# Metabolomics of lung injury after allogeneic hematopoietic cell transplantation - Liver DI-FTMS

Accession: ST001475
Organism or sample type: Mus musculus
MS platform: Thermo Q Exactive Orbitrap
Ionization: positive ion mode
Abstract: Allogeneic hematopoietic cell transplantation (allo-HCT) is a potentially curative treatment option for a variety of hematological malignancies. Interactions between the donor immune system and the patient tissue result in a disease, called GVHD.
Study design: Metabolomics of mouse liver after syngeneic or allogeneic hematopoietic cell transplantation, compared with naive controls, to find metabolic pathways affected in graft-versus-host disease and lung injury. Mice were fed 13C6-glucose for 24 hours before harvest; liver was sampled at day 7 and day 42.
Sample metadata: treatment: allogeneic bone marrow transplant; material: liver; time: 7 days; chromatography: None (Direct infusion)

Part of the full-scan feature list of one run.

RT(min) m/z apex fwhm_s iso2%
6.60 838.614 5.8e6 81 -
6.60 865.828 2.3e6 161 -
6.60 921.773 1.5e6 65 -
6.60 780.553 1.2e6 102 -
6.60 916.858 1.1e6 140 -
6.60 793.552 8.4e5 151 -
6.60 779.649 7.2e5 156 -
6.69 852.792 8.2e5 48 -
6.69 742.596 7.5e5 344 -
6.69 950.802 6.9e5 113 -
6.69 869.742 6.5e5 48 -
6.69 767.541 6.5e5 48 -
6.87 781.557 9.6e5 65 -
6.96 758.570 1.8e7 38 -
6.96 765.593 1.6e7 108 -
6.96 850.771 2.5e6 134 -
6.96 899.873 1.1e6 129 -
6.96 777.640 1.0e6 43 -
6.96 935.838 8.9e5 70 -
6.96 871.848 6.6e5 86 -
6.96 933.841 6.6e5 48 -
7.05 786.573 8.5e5 43 -
7.23 906.751 6.8e5 22 -
7.32 758.570 1.9e7 22 -
7.32 796.634 4.5e6 91 -
7.32 769.557 1.8e6 113 -
7.59 932.846 9.7e5 38 -
7.68 883.816 1.9e7 204 -
7.68 899.788 1.4e7 86 -
7.68 783.563 1.8e6 167 -
7.68 777.641 1.1e6 59 -
7.68 948.801 8.8e5 124 -
7.68 764.581 7.3e5 43 -
7.68 845.742 7.0e5 43 -
7.77 916.856 1.1e6 210 -
7.86 839.617 5.1e6 32 -
7.86 820.634 3.6e6 108 -
7.86 846.755 1.8e6 172 -
7.86 527.381 8.3e5 183 -
7.86 811.576 8.0e5 231 -
7.86 793.633 7.7e5 129 -
7.86 888.406 7.5e5 43 -
7.86 920.877 7.5e5 65 -
7.95 833.588 3.0e6 124 -
8.04 899.878 1.2e6 151 -
8.04 953.821 8.5e5 151 -
8.04 742.596 7.7e5 27 -
8.04 849.651 7.6e5 54 -
8.13 761.580 2.7e7 97 -
8.13 782.570 2.2e7 274 -
8.13 758.570 2.2e7 91 -
8.13 765.593 1.8e7 124 -
8.13 872.770 1.6e7 97 -
8.13 838.614 7.2e6 38 -
8.13 821.638 3.1e6 177 -
8.13 777.642 1.2e6 65 -
8.13 934.834 1.1e6 290 81
8.13 793.556 9.7e5 134 -
8.13 370.355 8.5e5 339 -
8.13 830.802 8.3e5 91 -
8.22 780.553 1.5e6 102 69
8.22 681.484 9.0e5 398 -
8.22 852.792 8.7e5 124 -
8.22 886.765 8.2e5 43 -
8.22 837.582 8.1e5 32 -
8.22 520.340 8.1e5 344 -
8.22 889.796 8.0e5 22 -
8.22 796.567 7.9e5 129 -
8.30 850.770 2.9e6 91 -
8.30 767.541 7.8e5 91 -
8.39 785.569 1.0e6 134 -
8.39 371.101 8.5e5 54 -
8.39 850.655 8.2e5 48 -
8.39 743.533 7.4e5 113 -
8.48 764.590 1.6e7 113 -
8.48 838.614 6.8e6 65 -
8.48 820.634 3.7e6 43 -
8.48 833.588 3.2e6 86 -
8.48 865.828 2.7e6 97 -
8.48 846.754 2.0e6 65 -
8.48 891.811 9.7e5 118 -
8.48 663.454 9.6e5 194 -
8.48 946.786 8.3e5 86 -
8.48 935.835 8.2e5 32 -
8.48 824.630 7.8e5 32 -
8.84 921.773 1.9e6 124 -
8.93 899.788 1.4e7 54 -
8.93 173.449 1.5e6 75 -
8.93 983.875 8.8e5 118 -
8.93 904.401 8.4e5 75 -
8.93 776.563 8.2e5 129 -
9.02 783.573 1.5e7 38 -
9.11 758.570 2.1e7 27 -
9.11 872.770 1.6e7 54 -
9.11 935.837 9.9e5 70 -
9.11 736.576 8.1e5 156 -
9.11 902.889 6.8e5 27 -
9.20 930.836 1.2e6 70 -
9.20 371.101 7.1e5 48 -
9.29 846.754 1.9e6 27 -
9.29 948.801 9.0e5 113 -
9.38 820.634 3.6e6 91 -
9.38 780.553 1.4e6 54 -
9.38 916.863 1.2e6 118 -
9.38 932.840 8.9e5 349 -
9.56 820.638 3.2e6 32 -
9.56 755.621 8.2e5 38 -
9.56 898.798 8.1e5 75 -
9.65 758.570 2.1e7 48 -
9.65 872.770 1.7e7 48 -
9.65 784.579 1.2e7 167 -
9.65 781.557 1.1e6 113 -
9.65 870.376 8.3e5 86 -
